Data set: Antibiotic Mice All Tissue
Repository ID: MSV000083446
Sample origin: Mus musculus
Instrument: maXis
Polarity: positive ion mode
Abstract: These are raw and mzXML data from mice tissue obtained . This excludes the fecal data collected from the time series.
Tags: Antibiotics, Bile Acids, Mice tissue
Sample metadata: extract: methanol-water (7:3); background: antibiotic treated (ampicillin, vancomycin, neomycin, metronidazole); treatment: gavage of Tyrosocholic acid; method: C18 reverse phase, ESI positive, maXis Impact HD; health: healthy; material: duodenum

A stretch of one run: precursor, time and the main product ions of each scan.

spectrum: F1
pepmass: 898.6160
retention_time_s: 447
peak | m/e | INTENSITY [%]
1 | 546.3562 | 100
2 | 547.3608 | 38
3 | 104.1062 | 21
4 | 487.2825 | 21
5 | 105.1071 | 5
6 | 548.3689 | 5
7 | 488.2703 | 4

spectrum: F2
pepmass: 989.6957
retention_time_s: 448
peak | m/e | INTENSITY [%]
1 | 524.3730 | 100
2 | 525.3798 | 30
3 | 546.3585 | 15
4 | 104.1085 | 8
5 | 184.0717 | 8
6 | 547.3566 | 8
7 | 526.3741 | 7
8 | 506.3576 | 5
9 | 527.3835 | 5
10 | 387.2503 | 4
11 | 466.3232 | 4

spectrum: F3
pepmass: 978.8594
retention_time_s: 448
peak | m/e | INTENSITY [%]
1 | 488.2603 | 100
2 | 524.3750 | 39
3 | 431.2364 | 29
4 | 559.3047 | 29
5 | 546.3538 | 21
6 | 672.3799 | 16
7 | 801.4297 | 15
8 | 489.2686 | 15
9 | 356.1967 | 14
10 | 317.1961 | 13
11 | 175.1175 | 12
12 | 246.1565 | 12
13 | 432.2364 | 11
14 | 552.3406 | 9
15 | 525.3915 | 9
16 | 547.3402 | 9
17 | 328.2013 | 9
18 | 104.1139 | 9
19 | 357.2007 | 8
20 | 184.0772 | 8
21 | 546.2407 | 7
22 | 551.4004 | 7

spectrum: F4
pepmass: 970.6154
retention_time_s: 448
peak | m/e | INTENSITY [%]
1 | 546.3567 | 100
2 | 547.3598 | 30
3 | 104.1081 | 19
4 | 487.2751 | 11
5 | 524.3748 | 8
6 | 550.3924 | 8
7 | 525.3760 | 8
8 | 544.3333 | 5
9 | 184.0733 | 4

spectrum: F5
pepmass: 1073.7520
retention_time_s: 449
peak | m/e | INTENSITY [%]
1 | 550.3850 | 100
2 | 524.3721 | 95
3 | 1073.7552 | 40
4 | 525.3809 | 39
5 | 551.3931 | 32
6 | 546.3464 | 19
7 | 104.1046 | 17
8 | 653.4900 | 8
9 | 572.3727 | 7
10 | 518.3221 | 6
11 | 547.3615 | 6
12 | 538.3667 | 5
13 | 520.3320 | 5
14 | 552.3893 | 5
15 | 532.3747 | 5
16 | 1056.2504 | 5

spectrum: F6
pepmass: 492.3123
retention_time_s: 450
peak | m/e | INTENSITY [%]
1 | 136.0744 | 100
2 | 165.0552 | 63
3 | 184.0731 | 35
4 | 123.0446 | 28
5 | 182.0845 | 24
6 | 131.0823 | 22
7 | 91.0534 | 20
8 | 145.1002 | 18
9 | 209.1291 | 15
10 | 147.1159 | 15
11 | 104.1067 | 13
12 | 135.0771 | 12
13 | 119.0822 | 12
14 | 183.1152 | 12
15 | 147.0450 | 11
16 | 241.1579 | 10
17 | 137.0702 | 9
18 | 211.1448 | 9
19 | 129.0692 | 8
20 | 119.0472 | 8
21 | 171.1185 | 8
22 | 93.0705 | 8

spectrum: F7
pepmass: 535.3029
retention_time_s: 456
peak | m/e | INTENSITY [%]
1 | 184.0727 | 100
2 | 341.3041 | 32
3 | 195.0028 | 20
4 | 176.9909 | 17
5 | 342.3077 | 13
6 | 86.0975 | 9
7 | 104.1070 | 8
8 | 214.1501 | 6
9 | 191.1148 | 5
10 | 451.2935 | 5
11 | 216.9751 | 5
12 | 311.2625 | 5
13 | 359.2899 | 5
14 | 144.9841 | 5
15 | 526.2889 | 5
16 | 127.1433 | 4
17 | 443.2601 | 4
18 | 189.0459 | 4
19 | 192.1048 | 4

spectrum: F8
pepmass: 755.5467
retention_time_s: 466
peak | m/e | INTENSITY [%]
1 | 401.2682 | 100
2 | 184.0737 | 54
3 | 287.2375 | 20
4 | 402.2710 | 19
5 | 269.2255 | 18
6 | 203.1803 | 15
7 | 377.2664 | 10
8 | 171.1171 | 8
9 | 379.2821 | 8
10 | 119.0870 | 7
11 | 189.1665 | 7
12 | 185.1324 | 6
13 | 149.0959 | 5
14 | 245.2256 | 5
15 | 361.2787 | 5
16 | 175.1512 | 5
17 | 201.1622 | 4
18 | 259.2381 | 4
19 | 203.1436 | 4

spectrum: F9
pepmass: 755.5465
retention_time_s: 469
peak | m/e | INTENSITY [%]
1 | 401.2699 | 100
2 | 184.0743 | 60
3 | 377.2693 | 33
4 | 402.2712 | 22
5 | 378.2720 | 8
6 | 403.2753 | 4

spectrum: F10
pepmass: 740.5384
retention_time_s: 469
peak | m/e | INTENSITY [%]
1 | 263.2381 | 100
2 | 411.2075 | 78
3 | 384.2557 | 70
4 | 245.2253 | 39
5 | 337.2738 | 38
6 | 413.2010 | 37
7 | 122.0274 | 36
8 | 264.2466 | 30
9 | 386.2629 | 23
10 | 740.5299 | 21
11 | 414.1992 | 15
12 | 313.0980 | 15
13 | 385.2642 | 12
14 | 601.5323 | 12
15 | 412.2067 | 12
16 | 155.1429 | 11
17 | 409.1731 | 11
18 | 419.1824 | 11
19 | 738.5307 | 11
20 | 259.0333 | 10
21 | 385.2029 | 10
22 | 417.2043 | 10

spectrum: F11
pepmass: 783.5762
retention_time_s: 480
peak | m/e | INTENSITY [%]
1 | 184.0736 | 100
2 | 146.9807 | 16
3 | 403.2810 | 13
4 | 723.4926 | 6
5 | 185.0773 | 6
6 | 599.5002 | 6
7 | 783.5790 | 5
8 | 404.2930 | 4

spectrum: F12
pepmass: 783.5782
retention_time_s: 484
peak | m/e | INTENSITY [%]
1 | 403.2838 | 100
2 | 404.2868 | 26
3 | 184.0735 | 23

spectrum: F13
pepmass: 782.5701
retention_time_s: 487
peak | m/e | INTENSITY [%]
1 | 184.0733 | 100
2 | 146.9825 | 25
3 | 599.5034 | 11
4 | 782.5698 | 11
5 | 403.2852 | 7
6 | 723.5012 | 6
7 | 453.2331 | 4
8 | 577.5267 | 4

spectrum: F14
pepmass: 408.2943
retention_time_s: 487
peak | m/e | INTENSITY [%]
1 | 112.9993 | 100
2 | 169.0248 | 34
3 | 121.1031 | 22
4 | 149.1336 | 21
5 | 81.0710 | 16
6 | 136.0403 | 12
7 | 107.0861 | 11
8 | 119.0189 | 9
9 | 95.0875 | 9
10 | 93.0709 | 9
11 | 119.0896 | 9
12 | 109.1005 | 7
13 | 135.1168 | 6
14 | 189.1674 | 6
15 | 177.1622 | 6
16 | 139.0211 | 6
17 | 97.0660 | 6
18 | 77.0398 | 5
19 | 105.0699 | 5
20 | 135.0851 | 5
21 | 77.0279 | 5
22 | 147.1159 | 5

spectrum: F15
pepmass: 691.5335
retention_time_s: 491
peak | m/e | INTENSITY [%]
1 | 184.0741 | 100
2 | 691.5346 | 34
3 | 239.2346 | 11
4 | 363.2844 | 7
5 | 185.0767 | 4

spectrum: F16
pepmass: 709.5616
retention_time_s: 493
peak | m/e | INTENSITY [%]
1 | 353.2674 | 100
2 | 379.2834 | 81
3 | 354.2711 | 20
4 | 380.2867 | 19
5 | 377.2675 | 6

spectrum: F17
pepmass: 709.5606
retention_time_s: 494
peak | m/e | INTENSITY [%]
1 | 353.2668 | 100
2 | 379.2812 | 76
3 | 354.2688 | 25
4 | 380.2851 | 16
5 | 184.0730 | 5

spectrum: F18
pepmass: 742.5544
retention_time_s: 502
peak | m/e | INTENSITY [%]
1 | 601.5181 | 100
2 | 742.5590 | 80
3 | 380.2872 | 74
4 | 385.2692 | 70
5 | 381.2859 | 63
6 | 382.2897 | 49
7 | 602.5256 | 46
8 | 379.2836 | 38
9 | 413.2240 | 27
10 | 383.2963 | 22
11 | 184.0733 | 20
12 | 265.2524 | 20
13 | 339.3045 | 13
14 | 386.2757 | 13
15 | 439.3275 | 11
16 | 384.3073 | 11
17 | 388.2780 | 11
18 | 414.2179 | 11
19 | 417.2098 | 11
20 | 415.2164 | 11
21 | 384.1805 | 10
22 | 247.2380 | 10

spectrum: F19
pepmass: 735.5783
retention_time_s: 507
peak | m/e | INTENSITY [%]
1 | 184.0733 | 100
2 | 379.2821 | 68
3 | 377.2675 | 21
4 | 380.2874 | 17
5 | 378.2652 | 8
6 | 186.0779 | 4

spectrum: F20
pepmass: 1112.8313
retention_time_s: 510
peak | m/e | INTENSITY [%]
1 | 782.5743 | 100
2 | 783.5712 | 44
3 | 784.5775 | 13
4 | 723.5035 | 5
5 | 379.2791 | 4
6 | 724.5013 | 4

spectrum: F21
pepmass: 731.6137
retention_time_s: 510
peak | m/e | INTENSITY [%]
1 | 184.0731 | 100
2 | 377.2684 | 23
3 | 379.2818 | 15
4 | 185.0772 | 5

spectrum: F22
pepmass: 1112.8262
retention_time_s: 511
peak | m/e | INTENSITY [%]
1 | 782.5701 | 100
2 | 783.5750 | 50
3 | 784.5684 | 12
4 | 724.5184 | 7
5 | 723.4940 | 7
6 | 783.5115 | 6

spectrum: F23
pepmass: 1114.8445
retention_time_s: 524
peak | m/e | INTENSITY [%]
1 | 782.5697 | 100
2 | 783.5776 | 36
3 | 784.5844 | 10
4 | 723.4913 | 6
5 | 780.5447 | 4
6 | 724.4897 | 4

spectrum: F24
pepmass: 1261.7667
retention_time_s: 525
peak | m/e | INTENSITY [%]
1 | 366.1407 | 100
2 | 204.0851 | 17
3 | 367.1453 | 15

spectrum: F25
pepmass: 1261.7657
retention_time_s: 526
peak | m/e | INTENSITY [%]
1 | 366.1404 | 100
2 | 204.0874 | 18
3 | 367.1432 | 13

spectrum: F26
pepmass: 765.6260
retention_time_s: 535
peak | m/e | INTENSITY [%]
1 | 184.0732 | 100
2 | 185.0783 | 20
3 | 381.3007 | 11
4 | 407.3160 | 9
5 | 186.0783 | 6
6 | 408.3218 | 6

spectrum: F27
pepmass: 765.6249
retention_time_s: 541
peak | m/e | INTENSITY [%]
1 | 184.0733 | 100
2 | 407.3166 | 22
3 | 185.0791 | 20
4 | 186.0774 | 7
5 | 381.3028 | 7

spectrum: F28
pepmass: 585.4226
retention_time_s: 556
peak | m/e | INTENSITY [%]
1 | 299.1416 | 100
2 | 300.1495 | 26
3 | 227.1228 | 15
4 | 286.1289 | 14
5 | 225.0989 | 8
6 | 209.1361 | 8
7 | 198.1391 | 8
8 | 352.2459 | 8
9 | 286.1941 | 7
10 | 196.0586 | 7
11 | 263.1734 | 7
12 | 271.1424 | 7
13 | 269.0823 | 6
14 | 105.0681 | 6
15 | 191.1168 | 6
16 | 287.1359 | 6
17 | 268.9535 | 6
18 | 301.1435 | 6
19 | 219.0661 | 6
20 | 226.1007 | 6
21 | 185.1409 | 6
22 | 131.0871 | 6

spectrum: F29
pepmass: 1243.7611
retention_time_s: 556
peak | m/e | INTENSITY [%]
1 | 366.1418 | 100
2 | 204.0859 | 24
3 | 367.1451 | 16
4 | 186.0777 | 5

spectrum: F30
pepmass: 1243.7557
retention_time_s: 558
peak | m/e | INTENSITY [%]
1 | 366.1419 | 100
2 | 204.0873 | 22
3 | 367.1447 | 13
4 | 186.0799 | 7

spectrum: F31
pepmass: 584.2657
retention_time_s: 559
peak | m/e | INTENSITY [%]
1 | 299.1404 | 100
2 | 286.1332 | 25
3 | 300.1431 | 21

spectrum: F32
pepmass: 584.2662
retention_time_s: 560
peak | m/e | INTENSITY [%]
1 | 299.1406 | 100
2 | 286.1321 | 33
3 | 300.1428 | 14
4 | 227.1203 | 7
5 | 287.1334 | 5
6 | 271.1124 | 5
7 | 269.1054 | 5

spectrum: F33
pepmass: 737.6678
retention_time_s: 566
peak | m/e | INTENSITY [%]
1 | 184.0733 | 100
2 | 393.3368 | 87
3 | 367.3197 | 38
4 | 394.3457 | 23
5 | 599.5176 | 8
6 | 396.3246 | 6
7 | 393.2867 | 6
8 | 465.2506 | 5
9 | 361.2721 | 5
10 | 125.0032 | 5
11 | 209.0658 | 5
12 | 98.9894 | 4
13 | 81.0732 | 4

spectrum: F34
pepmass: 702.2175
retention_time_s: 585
peak | m/e | INTENSITY [%]
1 | 355.0706 | 100
2 | 184.0744 | 64
3 | 223.0635 | 44
4 | 299.0636 | 37
5 | 356.0687 | 32
6 | 359.0281 | 24
7 | 371.1012 | 22
8 | 285.0115 | 20
9 | 429.0891 | 19
10 | 225.0445 | 16
11 | 360.0274 | 16
12 | 300.0628 | 14
13 | 297.0841 | 12
14 | 281.0491 | 12
15 | 286.0091 | 12
16 | 224.0642 | 10
17 | 372.1045 | 9
18 | 167.0566 | 9
19 | 284.9839 | 8
20 | 341.0096 | 8
21 | 373.0822 | 7
22 | 185.0788 | 7

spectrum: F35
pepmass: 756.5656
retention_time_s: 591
peak | m/e | INTENSITY [%]
1 | 184.0736 | 100
2 | 756.5637 | 46

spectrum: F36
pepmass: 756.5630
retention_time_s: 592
peak | m/e | INTENSITY [%]
1 | 756.5604 | 100
2 | 184.0745 | 96

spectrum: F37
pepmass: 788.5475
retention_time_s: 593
peak | m/e | INTENSITY [%]
1 | 184.0732 | 100
2 | 186.0777 | 12
3 | 185.0761 | 10
4 | 337.2782 | 9
5 | 124.0875 | 5

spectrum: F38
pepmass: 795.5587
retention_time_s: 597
peak | m/e | INTENSITY [%]
1 | 462.2669 | 100
2 | 480.2818 | 66
3 | 126.0226 | 43
4 | 337.2549 | 42
5 | 463.2706 | 36
6 | 338.2518 | 13
7 | 352.1557 | 10
8 | 464.2573 | 10
9 | 175.1474 | 9
10 | 184.0778 | 7
11 | 355.2753 | 7
12 | 462.2040 | 7
13 | 199.1440 | 7
14 | 267.1708 | 6
15 | 481.3016 | 6
16 | 205.1651 | 6
17 | 450.2670 | 6
18 | 116.0715 | 6
19 | 320.2426 | 5
20 | 349.7657 | 5
21 | 400.2053 | 5
22 | 134.0158 | 5

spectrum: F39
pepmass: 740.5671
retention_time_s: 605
peak | m/e | INTENSITY [%]
1 | 740.5742 | 100
2 | 599.5056 | 10
3 | 117.0908 | 9
4 | 312.0931 | 5
5 | 91.0542 | 5
6 | 183.0382 | 5
7 | 132.1005 | 5
8 | 601.5170 | 4
9 | 565.4824 | 4
10 | 95.0827 | 4
11 | 149.1307 | 4

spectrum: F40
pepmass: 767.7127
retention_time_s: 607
peak | m/e | INTENSITY [%]
1 | 395.3504 | 100
2 | 396.3559 | 33
3 | 184.0763 | 13
4 | 135.1188 | 11
5 | 480.2724 | 9
6 | 397.3582 | 8
7 | 229.0049 | 8
8 | 395.2886 | 6
9 | 396.8611 | 5
10 | 198.0998 | 5
11 | 123.0548 | 5
12 | 149.1368 | 5

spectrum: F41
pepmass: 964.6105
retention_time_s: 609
peak | m/e | INTENSITY [%]
1 | 964.6139 | 100
2 | 337.2686 | 38
3 | 339.2733 | 32
4 | 338.2733 | 24
5 | 339.2997 | 17
6 | 619.5125 | 15
7 | 601.5047 | 13
8 | 618.5107 | 13
9 | 316.9350 | 10
10 | 424.1346 | 10
11 | 425.3248 | 10
12 | 600.5036 | 10
13 | 262.2336 | 10
14 | 480.2780 | 10
15 | 601.5427 | 10
16 | 617.5620 | 10
17 | 342.8199 | 9
18 | 155.0851 | 9
19 | 343.0146 | 8

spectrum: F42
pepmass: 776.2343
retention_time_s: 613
peak | m/e | INTENSITY [%]
1 | 355.0712 | 100
2 | 299.0635 | 46
3 | 359.0284 | 46
4 | 223.0652 | 45
5 | 371.1030 | 36
6 | 285.0080 | 35
7 | 356.0724 | 28
8 | 429.0864 | 23
9 | 126.0243 | 21
10 | 360.0301 | 18
11 | 300.0651 | 17
12 | 357.0700 | 16
13 | 184.0748 | 15
14 | 430.0897 | 14
15 | 341.0183 | 12
16 | 225.0446 | 12
17 | 445.1217 | 12
18 | 480.2814 | 12
19 | 462.2679 | 11
20 | 281.0493 | 10
21 | 167.0556 | 10
22 | 372.1019 | 10

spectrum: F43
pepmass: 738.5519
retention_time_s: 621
peak | m/e | INTENSITY [%]
1 | 738.5536 | 100
2 | 184.0739 | 9
3 | 262.1968 | 2
4 | 164.9236 | 2
5 | 133.1082 | 2
6 | 176.1147 | 2
7 | 117.0923 | 2
8 | 157.1205 | 2
9 | 240.2471 | 2
10 | 116.0846 | 2
11 | 490.2964 | 2

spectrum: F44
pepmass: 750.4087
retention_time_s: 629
peak | m/e | INTENSITY [%]
1 | 709.3860 | 100
2 | 711.3868 | 52
3 | 710.3810 | 42
4 | 712.3928 | 26
5 | 709.3252 | 11
6 | 148.9933 | 7
7 | 711.2683 | 5
8 | 508.2065 | 5
9 | 242.9128 | 5
10 | 621.1276 | 5
11 | 241.0216 | 4

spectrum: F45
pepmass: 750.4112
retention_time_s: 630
peak | m/e | INTENSITY [%]
1 | 709.3776 | 100
2 | 711.3906 | 52
3 | 710.3827 | 46
4 | 712.3890 | 18
5 | 712.3448 | 8
6 | 710.2820 | 6
7 | 127.1484 | 4

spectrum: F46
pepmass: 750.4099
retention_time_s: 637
peak | m/e | INTENSITY [%]
1 | 709.3827 | 100
2 | 711.3865 | 48
3 | 710.3896 | 40
4 | 712.3892 | 10

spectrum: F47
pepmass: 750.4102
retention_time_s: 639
peak | m/e | INTENSITY [%]
1 | 709.3853 | 100
2 | 710.3898 | 48
3 | 711.3823 | 45
4 | 712.3905 | 20

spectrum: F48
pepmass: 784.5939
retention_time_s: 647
peak | m/e | INTENSITY [%]
1 | 184.0719 | 100
2 | 784.5899 | 56
3 | 782.5704 | 14
4 | 185.0770 | 11
5 | 724.4882 | 8
6 | 578.5178 | 8
7 | 599.4991 | 8
8 | 335.2501 | 8
9 | 164.9213 | 7
10 | 190.8977 | 6
11 | 268.0782 | 6
12 | 95.0855 | 6
13 | 146.9795 | 6
14 | 478.3321 | 6
15 | 577.5063 | 6
16 | 572.9839 | 5
17 | 284.0966 | 5
18 | 723.4865 | 5
19 | 132.1023 | 5
20 | 142.9366 | 5
21 | 336.2683 | 5
22 | 222.8728 | 5

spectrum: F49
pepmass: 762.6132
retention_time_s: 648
peak | m/e | INTENSITY [%]
1 | 184.0732 | 100
2 | 582.5531 | 25
3 | 300.2875 | 13
4 | 282.2762 | 11
5 | 185.0739 | 6
6 | 142.9386 | 6
7 | 600.5657 | 5
8 | 264.2628 | 5
9 | 594.5128 | 5
10 | 564.5187 | 5
11 | 185.0428 | 4
12 | 186.0660 | 4

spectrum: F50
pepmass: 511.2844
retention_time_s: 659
peak | m/e | INTENSITY [%]
1 | 142.9377 | 100
2 | 236.2383 | 45
3 | 264.2682 | 16
4 | 237.2481 | 8
5 | 511.2793 | 8
6 | 465.2337 | 8
7 | 93.0734 | 7
8 | 218.1454 | 6
9 | 176.0610 | 6
10 | 124.9351 | 5

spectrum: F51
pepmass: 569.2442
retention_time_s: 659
peak | m/e | INTENSITY [%]
1 | 164.9217 | 100
2 | 142.9370 | 13
3 | 170.9811 | 10
4 | 109.1024 | 7
5 | 400.9733 | 7
6 | 164.8765 | 6
7 | 311.3133 | 6
8 | 166.9112 | 5

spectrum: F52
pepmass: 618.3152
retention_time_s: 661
peak | m/e | INTENSITY [%]
1 | 521.2318 | 100
2 | 558.4852 | 57
3 | 577.2971 | 39
4 | 523.2252 | 35
5 | 579.2913 | 24
6 | 522.2289 | 22
7 | 333.0661 | 21
8 | 559.5051 | 16
9 | 578.3018 | 14
10 | 560.4860 | 12
11 | 524.2326 | 11
12 | 367.2639 | 10
13 | 492.2171 | 9
14 | 142.8846 | 9
15 | 82.9457 | 8
16 | 180.8711 | 8

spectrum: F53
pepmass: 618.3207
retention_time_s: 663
peak | m/e | INTENSITY [%]
1 | 521.2255 | 100
2 | 559.4860 | 38
3 | 558.5139 | 35
4 | 559.5203 | 32
5 | 558.4827 | 29
6 | 577.3095 | 25
7 | 178.1118 | 24
8 | 524.2233 | 24
9 | 375.1749 | 23
10 | 391.2765 | 22
11 | 124.0828 | 22
12 | 559.4044 | 22
13 | 523.2120 | 22
14 | 166.9195 | 20
15 | 405.2308 | 20
16 | 195.0586 | 18
17 | 246.9942 | 18
18 | 333.0589 | 18
19 | 393.0412 | 18
20 | 356.0879 | 18

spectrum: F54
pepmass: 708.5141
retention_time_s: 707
peak | m/e | INTENSITY [%]
1 | 607.3929 | 100
2 | 551.3299 | 98
3 | 663.4563 | 73
4 | 495.2666 | 69
5 | 608.3972 | 35
6 | 664.4626 | 28
7 | 552.3411 | 27
8 | 496.2726 | 21
9 | 439.2068 | 10
10 | 665.4681 | 10
11 | 609.4012 | 7
12 | 553.3359 | 6
13 | 639.4997 | 5
14 | 497.2822 | 4

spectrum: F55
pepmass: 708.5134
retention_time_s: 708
peak | m/e | INTENSITY [%]
1 | 607.3946 | 100
2 | 551.3311 | 97
3 | 495.2672 | 69
4 | 663.4558 | 62
5 | 608.3958 | 34
6 | 552.3351 | 33
7 | 664.4602 | 23
8 | 496.2696 | 22
9 | 609.3962 | 8
10 | 439.2058 | 8
11 | 665.4648 | 6
12 | 553.3314 | 6
13 | 440.2131 | 4

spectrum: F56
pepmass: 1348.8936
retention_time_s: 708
peak | m/e | INTENSITY [%]
1 | 685.4404 | 100
2 | 686.4421 | 51
3 | 687.4431 | 11
4 | 664.4703 | 10
5 | 685.3430 | 5
6 | 665.4592 | 5
7 | 1348.9026 | 4

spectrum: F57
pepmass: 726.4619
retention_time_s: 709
peak | m/e | INTENSITY [%]
1 | 685.4373 | 100
2 | 686.4426 | 51
3 | 687.4470 | 12

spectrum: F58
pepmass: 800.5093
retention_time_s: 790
peak | m/e | INTENSITY [%]
1 | 148.0036 | 100
2 | 520.2673 | 50
3 | 502.2536 | 38
4 | 521.2733 | 20
5 | 503.2630 | 15
6 | 538.2738 | 14
7 | 800.5103 | 11
8 | 484.2523 | 9
9 | 146.9773 | 8
10 | 675.5068 | 8
11 | 522.2667 | 6
12 | 504.2639 | 6
13 | 150.0069 | 5
14 | 502.1855 | 5
15 | 395.2555 | 5
16 | 485.2618 | 4
17 | 376.2639 | 4

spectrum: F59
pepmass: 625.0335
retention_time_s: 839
peak | m/e | INTENSITY [%]
1 | 622.0281 | 100
2 | 623.0330 | 24
3 | 540.0048 | 13
4 | 477.9863 | 7
5 | 393.9689 | 5
6 | 558.0151 | 4
7 | 475.9909 | 4
